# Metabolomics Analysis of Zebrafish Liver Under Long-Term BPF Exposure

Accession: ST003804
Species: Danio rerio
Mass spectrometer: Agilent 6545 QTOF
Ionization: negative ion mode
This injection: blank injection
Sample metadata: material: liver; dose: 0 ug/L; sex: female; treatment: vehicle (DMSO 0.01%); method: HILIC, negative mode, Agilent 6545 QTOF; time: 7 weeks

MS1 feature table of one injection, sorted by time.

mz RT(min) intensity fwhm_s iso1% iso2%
165.0 6.52 3.9e2 20 - -
159.0 6.52 3.3e2 8 - -
105.9 6.54 3.2e2 18 - -
171.0 6.57 3.9e2 25 - -
114.0 6.59 3.6e2 6 - -
267.1 6.59 3.2e2 6 - -
293.2 6.59 3.1e2 14 - -
302.1 6.62 4.1e2 7 - -
446.1 6.62 4.0e2 15 - -
263.1 6.64 3.2e2 16 - -
85.0 6.64 2.4e2 13 - -
232.9 6.66 3.6e2 11 - -
551.1 6.66 3.2e2 9 - -
87.0 6.69 3.2e2 17 - -
377.1 6.71 4.4e2 9 - -
101.0 6.71 4.3e2 19 - -
182.0 6.72 4.1e2 5 - -
143.1 6.74 3.1e2 14 - -
135.0 6.76 2.9e2 6 - -
175.0 6.77 4.5e2 11 - -
648.2 6.82 3.5e2 5 - -
272.1 6.84 4.5e2 12 - -
157.1 6.92 2.5e2 14 - -
809.2 6.94 3.8e2 4 - -
234.1 6.96 2.6e2 4 - -
83.0 6.99 4.1e2 5 - -
105.9 6.99 3.3e2 5 - -
213.1 7.01 4.3e2 4 - -
231.1 7.01 3.6e2 4 - -
143.1 7.14 3.1e2 19 - -
209.0 7.20 4.3e2 4 - -
129.0 7.24 3.8e2 4 - -
105.9 7.24 3.3e2 10 - -
166.1 7.27 3.9e2 28 - -
229.0 7.27 3.8e2 5 - -
270.0 7.27 3.5e2 7 - -
827.2 7.29 3.9e2 4 - -
83.0 7.30 3.5e2 18 - -
191.0 7.30 2.8e2 10 - -
194.9 7.32 4.1e2 8 - -
160.0 7.35 3.7e2 6 - -
281.1 7.39 3.2e2 11 - -
549.2 7.42 4.5e2 17 - -
714.2 7.42 3.7e2 4 - -
143.1 7.52 3.1e2 12 - -
105.9 7.55 4.1e2 52 - -
124.0 7.57 4.3e2 8 - -
85.0 7.60 3.1e2 5 - -
106.0 7.62 4.3e2 13 - -
272.9 7.62 3.0e2 6 - -
176.9 7.65 3.8e2 7 - -
339.9 7.72 3.3e2 36 - -
81.0 7.73 3.1e2 12 - -
763.2 7.75 3.4e2 7 - -
221.1 7.85 3.5e2 8 - -
161.0 7.87 4.2e2 17 - -
445.1 7.87 4.2e2 7 - -
87.0 7.95 2.6e2 8 - -
209.0 8.02 3.9e2 11 - -
528.0 8.02 3.3e2 8 - -
306.1 8.03 3.0e2 12 - -
149.0 8.03 2.9e2 6 - -
83.0 8.05 3.9e2 13 - -
143.9 8.10 2.5e2 7 - -
117.0 8.15 3.0e2 8 - -
116.9 8.18 3.5e2 17 - -
250.0 8.22 3.7e2 6 - -
372.0 8.22 3.4e2 4 - -
85.0 8.27 3.1e2 15 - -
123.0 8.27 2.8e2 10 - -
256.2 8.30 2.7e2 4 - -
588.1 8.33 3.5e2 5 - -
300.9 8.41 3.7e2 4 - -
338.8 8.41 3.7e2 5 - -
320.8 8.43 3.1e2 8 - -
276.9 8.45 3.5e2 7 - -
244.9 8.56 3.8e2 4 - -
228.9 8.60 4.3e2 8 - -
85.0 8.60 3.7e2 21 - -
256.2 8.80 2.5e2 6 - -
97.0 8.95 4.2e2 10 - -
115.1 8.96 4.3e2 149 - -
143.1 9.16 2.6e2 7 - -
293.2 9.18 3.1e2 37 - -
522.0 9.18 2.7e2 7 - -
339.9 9.54 2.9e2 33 - -
293.1 9.69 3.2e2 8 - -
293.2 9.76 3.0e2 16 - -
85.0 9.76 2.9e2 12 - -
560.9 9.76 2.4e2 9 - -
157.0 9.76 2.3e2 10 - -
238.9 9.91 2.7e2 6 - -
157.1 10.04 2.5e2 8 - -
115.1 10.12 3.5e2 11 - -
293.1 10.25 4.0e2 19 - -
339.9 10.39 2.9e2 38 - -
310.9 10.45 2.8e2 18 - -
157.0 10.64 2.7e2 14 - -
560.9 10.70 2.5e2 7 - -
115.1 10.75 3.7e2 28 - -
310.9 10.85 3.3e2 7 - -
560.9 10.87 2.5e2 17 - -
339.9 10.93 3.2e2 15 - -
560.9 11.37 2.7e2 13 - -
293.2 11.45 3.8e2 50 - -
250.0 11.47 3.2e2 25 - -
115.1 11.52 3.0e2 34 - -
250.0 11.78 2.9e2 9 - -
310.9 11.86 2.6e2 8 - -
115.1 11.96 3.1e2 6 - -
250.0 12.00 2.5e2 10 - -
157.0 12.10 3.1e2 16 - -
143.1 12.21 2.8e2 7 - -
133.0 12.66 3.3e2 8 - -
156.9 13.01 2.7e2 12 - -
133.0 13.19 3.4e2 7 - -
115.1 13.32 3.1e2 13 - -
97.0 13.37 4.5e2 5 - -
97.0 13.45 4.2e2 57 - -
97.0 13.79 4.2e2 19 - -
97.0 14.10 3.7e2 41 - -
133.0 14.13 3.2e2 9 - -
105.9 14.15 3.2e2 16 - -
154.9 14.52 3.4e2 8 - -
97.0 14.65 3.3e2 23 - -
97.0 14.86 3.3e2 14 - -
105.9 15.26 4.1e2 52 - -
97.0 15.44 3.1e2 19 - -
265.0 16.09 3.0e2 21 - -
281.0 16.17 2.9e2 6 - -
183.0 16.19 3.2e2 21 - -
491.0 16.27 3.1e2 14 - -
196.0 16.29 3.0e2 29 - -
103.0 16.59 3.2e2 9 - -
265.0 16.74 3.0e2 19 - -
325.0 16.81 3.3e2 13 - -
281.0 16.88 3.1e2 24 - -
183.0 16.93 2.7e2 6 - -
246.0 16.94 2.7e2 8 - -
85.0 17.29 3.6e2 7 - -
103.0 17.34 3.0e2 28 - -
85.0 17.51 2.8e2 6 - -
196.0 17.56 2.4e2 8 - -
265.0 17.83 2.4e2 6 - -
281.0 17.84 3.2e2 42 - -
85.0 17.86 3.1e2 21 - -
491.0 17.89 3.3e2 14 - -
95.0 17.98 3.6e2 9 - -
984.0 17.98 3.5e2 151 - -
491.0 18.08 2.5e2 5 - -
196.0 18.18 3.4e2 20 - -
281.0 18.23 2.8e2 4 - -
491.0 18.41 2.8e2 6 - -
281.0 18.43 3.1e2 13 - -
246.0 18.49 2.9e2 11 - -
85.0 18.63 3.1e2 10 - -
246.0 18.74 2.5e2 6 - -
325.0 18.81 3.1e2 14 - -
85.0 18.81 2.8e2 5 - -
246.0 18.96 2.8e2 12 - -
325.0 19.06 2.5e2 26 - -
103.0 19.08 3.5e2 23 - -
196.0 19.18 3.0e2 6 - -
281.0 19.19 2.7e2 10 - -
95.0 19.34 3.0e2 16 - -
246.0 19.36 2.6e2 14 - -
491.0 19.44 2.8e2 19 - -
85.0 19.46 3.1e2 32 - -
103.0 19.53 3.0e2 9 - -
281.0 19.68 3.2e2 22 - -
246.0 19.78 2.9e2 19 - -
103.0 19.80 2.7e2 9 - -
196.0 19.88 2.9e2 13 - -
491.0 20.00 3.6e2 14 - -
103.0 20.01 3.1e2 8 - -
325.0 20.05 2.9e2 24 - -
103.0 20.15 3.6e2 18 - -
183.0 20.25 2.4e2 10 - -
196.0 20.26 3.1e2 16 - -
265.0 20.38 2.6e2 14 - -
491.0 20.40 3.1e2 34 - -
85.0 20.45 3.4e2 50 - -
495.0 20.45 2.5e2 6 - -
103.0 20.66 3.5e2 23 - -
196.0 20.66 3.1e2 6 - -
491.0 20.75 3.7e2 7 - -
265.0 20.95 2.6e2 21 - -
491.0 20.98 2.8e2 21 - -
103.0 21.00 3.2e2 20 - -
85.0 21.00 2.9e2 22 - -
196.0 21.06 3.5e2 41 - -
95.0 21.18 3.0e2 13 - -
281.0 21.43 3.1e2 51 - -
491.0 21.48 2.9e2 26 - -
85.0 21.50 3.2e2 13 - -
265.0 21.56 3.6e2 12 - -
95.0 21.58 3.4e2 12 - -
103.0 22.11 3.0e2 46 - -
246.0 22.30 2.6e2 8 - -
196.0 22.40 3.3e2 6 - -
85.0 22.55 3.0e2 15 - -
196.0 22.66 3.0e2 11 - -
281.0 23.05 2.7e2 16 - -
265.0 23.08 2.6e2 5 - -
85.0 23.13 3.3e2 24 - -
91.0 23.20 2.5e2 7 - -
95.0 23.22 3.3e2 8 - -
491.0 23.27 2.5e2 10 - -
281.0 23.45 2.7e2 10 - -
196.0 23.47 2.9e2 18 - -
246.0 23.58 3.0e2 15 - -
103.0 23.62 2.9e2 21 - -
265.0 23.85 2.7e2 18 - -
95.0 23.88 3.1e2 12 - -
